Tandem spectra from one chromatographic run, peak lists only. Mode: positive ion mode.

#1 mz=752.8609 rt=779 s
157.1003 18
175.1331 15
186.1247 17
200.1228 18
233.1739 23
351.2244 17
417.2485 17
447.2941 23
467.3120 18
481.3061 19
554.3743 21
728.4982 16
732.4930 22
733.4980 17
733.8286 18
738.8442 17
739.1868 17
739.5226 19
749.1763 52
749.5111 29
749.8444 34
750.1702 21
750.4976 59
750.7426 26
750.8406 27
750.9980 81
751.1790 15
751.2518 100

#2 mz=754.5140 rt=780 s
117.0921 2
157.1280 2
186.1258 2
313.1984 2
389.2528 2
467.3124 3
533.3389 2
583.8942 2
612.4178 2
641.4371 3
728.4979 2
733.4984 2
733.8273 2
736.7333 2
738.8517 2
739.1704 2
740.2371 2
750.7516 2
750.8321 2
750.9995 4
751.2535 5
751.4973 5
751.7518 4
752.0058 2
752.1732 2
752.5125 2
752.8496 2
754.5112 100

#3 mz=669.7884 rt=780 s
99.0755 3
117.0915 4
309.2798 6
666.4443 6
666.9498 3
667.1052 5
667.1876 4
667.3531 3
667.4079 9
667.7772 3
669.7875 100

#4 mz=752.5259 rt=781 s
87.0455 24
117.0896 25
157.1250 19
175.1346 15
389.2507 20
423.2649 18
438.2922 15
475.2862 17
525.3557 24
525.8610 15
539.3530 17
699.4690 17
733.5035 15
733.8370 19
734.1709 22
736.4709 15
737.4939 16
738.8440 26
739.1800 31
748.5092 36
748.8403 100
749.1770 80
749.5107 81
750.1693 44
750.4996 38
750.7421 30
750.8383 33
750.9958 83

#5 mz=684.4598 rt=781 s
157.1232 7
671.1971 5
680.8014 47
681.1346 86
681.3823 7
681.4659 100
681.7043 51
681.8079 30
681.9616 53
682.1380 26
682.2082 30
682.4612 20
682.7249 4
684.4637 84

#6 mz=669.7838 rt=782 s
157.1215 4
309.2780 6
371.2431 4
666.4487 4
666.7849 3
666.9463 5
667.1127 4
667.2117 4
667.4414 5
667.6904 2
667.8081 3
669.7875 100

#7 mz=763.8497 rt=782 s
115.0776 3
157.1253 3
417.2459 3
423.2657 3
452.2870 3
475.2906 4
481.3065 3
591.3788 4
621.4816 4
649.4114 3
742.8296 3
743.1663 3
743.5044 3
744.8469 25
745.1821 22
745.5144 16
745.8489 8
748.5109 3
759.8552 8
760.1890 44
760.5219 23
760.8558 17
761.1907 4
761.5280 4
762.0061 7
762.1769 23
762.2573 12
763.8460 100

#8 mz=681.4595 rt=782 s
157.1225 9
206.1428 7
447.2952 8
467.3075 6
678.1278 9
678.4485 15
678.7903 11
678.9692 5
679.0555 5
679.1272 10
679.2676 5
679.4601 25
679.7989 8
681.4649 100

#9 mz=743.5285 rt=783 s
117.0921 51
175.1323 42
186.1224 44
380.2473 57
389.2516 73
409.2686 50
409.7727 43
438.2943 68
447.2958 55
467.3135 99
467.8108 43
496.3315 62
496.8350 68
505.3341 69
525.3538 42
554.3753 45
583.3914 46
583.8951 40
599.5068 84
600.5063 38
670.4619 38
737.5044 62
739.8330 55
739.9915 50
740.1763 58
740.2404 71
740.4985 100
740.7382 42

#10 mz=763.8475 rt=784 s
117.0907 4
120.9664 4
164.0092 12
200.1213 5
417.2439 3
599.5039 7
600.5092 4
621.4889 9
622.4896 3
719.4637 5
743.1631 3
744.8480 22
745.1786 24
745.5146 23
745.8457 7
746.1786 4
748.5136 4
759.8488 9
760.1885 34
760.5266 20
760.8622 12
761.2078 3
761.4567 4
761.5272 5
762.0024 12
762.1753 12
762.2603 6
763.8493 100

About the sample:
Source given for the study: food metagenome
Instrument: maXis
Study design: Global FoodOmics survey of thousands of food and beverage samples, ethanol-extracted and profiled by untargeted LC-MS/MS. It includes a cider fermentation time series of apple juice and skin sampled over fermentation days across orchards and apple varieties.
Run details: extract: ethanol-water; method: C18 reverse phase, positive ESI, maXis Impact HD; material: food
Title: GFOP - Food - Plate1-26;28
Tags: Food, Global FoodOmics, GFOP, Beverage
